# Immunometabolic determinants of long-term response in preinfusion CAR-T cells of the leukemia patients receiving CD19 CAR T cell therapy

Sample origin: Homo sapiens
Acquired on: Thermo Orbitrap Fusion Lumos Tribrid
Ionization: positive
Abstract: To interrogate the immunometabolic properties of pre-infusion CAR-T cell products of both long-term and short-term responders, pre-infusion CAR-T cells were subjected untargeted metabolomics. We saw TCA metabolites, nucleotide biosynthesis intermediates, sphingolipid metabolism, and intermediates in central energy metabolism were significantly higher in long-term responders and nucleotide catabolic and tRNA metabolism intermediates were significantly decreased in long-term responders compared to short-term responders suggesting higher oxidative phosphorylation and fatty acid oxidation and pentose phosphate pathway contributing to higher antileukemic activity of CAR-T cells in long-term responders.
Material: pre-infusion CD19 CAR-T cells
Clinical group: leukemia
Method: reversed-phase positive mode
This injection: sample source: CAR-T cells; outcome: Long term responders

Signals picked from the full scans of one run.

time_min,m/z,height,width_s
10.15,779.231,2.3e5,8
10.15,1146.325,1.9e5,5
10.15,146.071,1.8e5,7
10.15,716.553,1.8e5,5
10.15,635.450,1.8e5,7
10.16,128.082,9.4e5,2
10.16,156.077,4.4e5,3
10.16,124.052,4.2e5,4
10.16,169.108,4.2e5,3
10.16,170.092,4.0e5,3
10.16,123.067,2.5e5,5
10.16,212.237,2.3e5,10
10.16,606.451,1.8e5,3
10.17,576.507,1.7e5,21
10.19,795.487,5.1e5,7
10.19,385.347,4.2e5,6
10.19,628.500,3.4e5,4
10.19,830.600,2.7e5,7
10.19,631.497,2.6e5,6
10.19,904.829,2.0e5,7
10.19,893.799,1.9e5,6
10.19,604.539,1.8e5,10
10.19,605.550,1.8e5,11
10.19,1076.304,1.7e5,11
10.20,584.474,4.0e5,6
10.22,481.314,1.7e5,2
10.22,217.120,1.1e6,2
10.22,160.074,2.0e5,3
10.23,691.530,4.3e5,4
10.24,373.099,4.2e5,4
10.24,331.284,4.2e5,3
10.24,519.139,2.0e5,10
10.25,128.118,1.1e6,2
10.25,367.246,9.6e5,2
10.25,155.129,3.9e5,4
10.25,383.241,2.7e5,2
10.25,372.311,2.3e5,3
10.26,457.350,3.7e5,2
10.26,413.324,3.0e5,3
10.26,501.377,2.3e5,2
10.27,282.279,9.2e5,3
10.27,452.395,8.0e5,5
10.27,496.421,6.8e5,6
10.27,1254.922,6.0e5,3
10.27,408.369,5.5e5,6
10.27,540.447,4.9e5,7
10.27,915.762,3.6e5,3
10.27,931.793,3.3e5,4
10.28,178.286,3.2e5,8
10.28,895.735,2.6e5,5
10.28,364.342,2.0e5,9
10.28,641.434,1.9e5,3
10.29,161.082,1.5e6,3
10.29,138.102,1.4e6,6
10.29,137.082,1.2e6,14
10.29,123.079,1.2e6,3
10.29,627.966,1.0e6,5
10.29,179.093,9.4e5,3
10.29,125.071,6.2e5,121
10.29,189.114,5.8e5,3
10.29,638.957,4.6e5,6
10.29,209.103,4.2e5,5
10.29,243.135,4.2e5,5
10.29,121.063,3.5e5,4
10.29,897.750,3.2e5,3
10.29,183.088,3.0e5,3
10.29,168.077,2.8e5,3
10.29,256.131,2.7e5,6
10.29,176.106,2.5e5,4
10.29,197.103,2.4e5,3
10.29,228.124,2.3e5,7
10.29,913.745,2.3e5,3
10.29,160.087,2.2e5,6
10.29,244.131,2.0e5,14
10.29,203.129,1.9e5,14
10.29,205.108,1.9e5,4
10.29,257.151,1.8e5,7
10.30,376.319,1.1e6,3
10.30,181.108,3.5e5,9
10.30,337.310,3.3e5,3
10.30,990.635,3.3e5,7
10.30,412.390,3.0e5,3
10.30,672.526,1.8e5,3
10.30,125.084,1.8e5,8
10.31,319.300,1.0e6,3
10.31,212.201,5.8e5,3
10.31,355.321,4.0e5,3
10.31,162.090,1.8e5,8
10.31,309.315,1.7e5,3
10.33,115.123,5.3e5,10
10.34,628.499,1.8e5,3
10.34,130.159,9.7e5,15
10.34,123.080,4.7e5,7
10.34,124.052,4.0e5,5
10.34,326.295,2.0e5,19
10.36,364.357,2.2e5,4
10.37,111.092,1.1e6,5
10.37,200.093,4.2e5,4
10.37,540.447,3.8e5,4
10.37,147.067,2.8e5,3
